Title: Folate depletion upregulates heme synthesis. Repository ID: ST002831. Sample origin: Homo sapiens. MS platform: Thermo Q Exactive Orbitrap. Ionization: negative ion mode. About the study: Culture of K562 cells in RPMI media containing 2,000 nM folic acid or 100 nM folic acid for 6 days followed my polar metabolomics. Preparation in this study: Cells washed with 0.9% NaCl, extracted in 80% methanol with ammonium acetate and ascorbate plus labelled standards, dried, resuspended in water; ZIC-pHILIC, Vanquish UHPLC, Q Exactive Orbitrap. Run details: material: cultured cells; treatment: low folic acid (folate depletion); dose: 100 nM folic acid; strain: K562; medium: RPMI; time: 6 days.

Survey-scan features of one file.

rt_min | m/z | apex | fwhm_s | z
0.28 | 143.108 | 3.1e5 | 18 | -
0.31 | 100.985 | 2.9e5 | 6 | -
0.36 | 96.977 | 1.0e5 | 30 | -
0.53 | 100.985 | 3.0e5 | 20 | -
0.66 | 166.054 | 5.2e5 | 20 | -
0.68 | 232.924 | 9.3e4 | 5 | -
0.71 | 95.980 | 1.6e5 | 9 | -
0.73 | 96.977 | 1.1e5 | 22 | -
0.81 | 166.054 | 5.1e5 | 21 | -
0.86 | 143.108 | 3.2e5 | 12 | -
0.91 | 100.986 | 2.8e5 | 6 | -
1.06 | 96.977 | 9.8e4 | 13 | -
1.24 | 166.054 | 5.3e5 | 15 | -
1.28 | 143.108 | 2.8e5 | 18 | -
1.31 | 96.977 | 1.1e5 | 9 | -
1.35 | 166.054 | 5.0e5 | 7 | -
1.46 | 100.985 | 2.8e5 | 9 | -
1.50 | 166.054 | 5.0e5 | 99 | -
1.59 | 465.304 | 1.5e5 | 7 | 1
1.59 | 417.768 | 8.7e4 | 7 | 2
1.61 | 867.521 | 6.8e5 | 9 | 1
1.61 | 911.568 | 6.0e5 | 11 | 1
1.61 | 861.554 | 5.4e5 | 13 | 1
1.61 | 909.553 | 5.1e5 | 11 | 1
1.61 | 819.521 | 4.8e5 | 11 | 1
1.61 | 845.538 | 3.3e5 | 9 | 1
1.61 | 913.583 | 3.1e5 | 11 | 1
1.61 | 810.532 | 1.8e5 | 13 | -
1.61 | 393.769 | 1.8e5 | 6 | 2
1.61 | 859.538 | 1.7e5 | 11 | 1
1.61 | 857.523 | 1.7e5 | 13 | 1
1.61 | 745.506 | 1.6e5 | 11 | -
1.61 | 847.551 | 1.6e5 | 9 | 1
1.61 | 843.522 | 1.6e5 | 11 | 1
1.61 | 832.516 | 1.3e5 | 11 | -
1.61 | 907.538 | 1.1e5 | 11 | 1
1.61 | 416.761 | 1.1e5 | 9 | 2
1.61 | 719.491 | 1.1e5 | 11 | -
1.61 | 817.506 | 1.1e5 | 11 | -
1.61 | 881.523 | 9.4e4 | 9 | -
1.61 | 392.761 | 8.5e4 | 7 | 2
1.61 | 808.516 | 8.4e4 | 13 | -
1.61 | 841.507 | 8.0e4 | 11 | -
1.64 | 786.533 | 4.6e5 | 13 | 1
1.64 | 760.519 | 3.8e5 | 13 | 1
1.64 | 534.488 | 3.4e5 | 8 | 1
1.64 | 773.537 | 3.3e5 | 13 | -
1.64 | 889.584 | 3.0e5 | 13 | 1
1.64 | 774.546 | 2.9e5 | 15 | -
1.64 | 894.590 | 2.7e5 | 15 | 1
1.64 | 775.553 | 2.6e5 | 13 | 1
1.64 | 945.359 | 2.6e5 | 9 | 1
1.64 | 833.521 | 2.5e5 | 13 | -
1.64 | 772.532 | 2.2e5 | 13 | -
1.64 | 720.500 | 1.8e5 | 17 | 1
1.64 | 697.294 | 1.8e5 | 7 | 1
1.64 | 814.564 | 1.4e5 | 11 | 1
1.64 | 812.549 | 1.2e5 | 13 | -
1.64 | 409.311 | 8.1e4 | 7 | 1
1.64 | 854.596 | 8.0e4 | 13 | -
1.64 | 850.566 | 7.3e4 | 11 | -
1.66 | 536.504 | 5.1e5 | 10 | 1
1.66 | 644.600 | 4.4e5 | 11 | 1
1.66 | 506.457 | 7.6e4 | 9 | 1
1.68 | 844.575 | 6.9e5 | 15 | 1
1.68 | 722.516 | 6.4e5 | 15 | 1
1.68 | 866.560 | 5.1e5 | 15 | 1
1.68 | 746.515 | 4.7e5 | 17 | -
1.68 | 870.589 | 4.3e5 | 13 | 1
1.68 | 339.200 | 3.5e5 | 10 | 1
1.68 | 714.511 | 3.5e5 | 15 | 1
1.68 | 840.544 | 3.1e5 | 17 | 1
1.68 | 699.498 | 2.8e5 | 25 | 1
1.68 | 673.484 | 2.8e5 | 27 | 1
1.68 | 892.574 | 2.7e5 | 13 | 1
1.68 | 750.548 | 2.6e5 | 17 | 1
1.68 | 91.178 | 2.2e5 | 19 | -
1.68 | 806.559 | 2.2e5 | 17 | 1
1.68 | 740.526 | 2.0e5 | 17 | 1
1.68 | 700.532 | 2.0e5 | 24 | 1
1.68 | 738.511 | 2.0e5 | 13 | 1
1.68 | 872.604 | 1.8e5 | 19 | 1
1.68 | 91.176 | 1.8e5 | 19 | -
1.68 | 832.574 | 1.7e5 | 15 | 1
1.68 | 758.574 | 1.6e5 | 22 | 1
1.68 | 365.342 | 1.6e5 | 10 | 1
1.68 | 806.594 | 1.6e5 | 39 | 1
1.68 | 874.622 | 1.6e5 | 37 | 1
1.68 | 896.606 | 1.6e5 | 13 | 1
1.68 | 273.127 | 1.5e5 | 9 | 2
1.68 | 671.467 | 1.4e5 | 14 | 1
1.68 | 804.580 | 1.4e5 | 22 | 1
1.68 | 736.495 | 1.4e5 | 13 | 1
1.68 | 329.248 | 1.3e5 | 13 | 1
1.68 | 688.495 | 1.2e5 | 15 | 1
1.68 | 816.542 | 1.2e5 | 17 | 1
1.68 | 508.473 | 1.2e5 | 10 | 1
1.68 | 826.563 | 1.2e5 | 15 | 1
1.68 | 852.581 | 1.1e5 | 13 | 1
1.68 | 91.289 | 1.1e5 | 17 | -
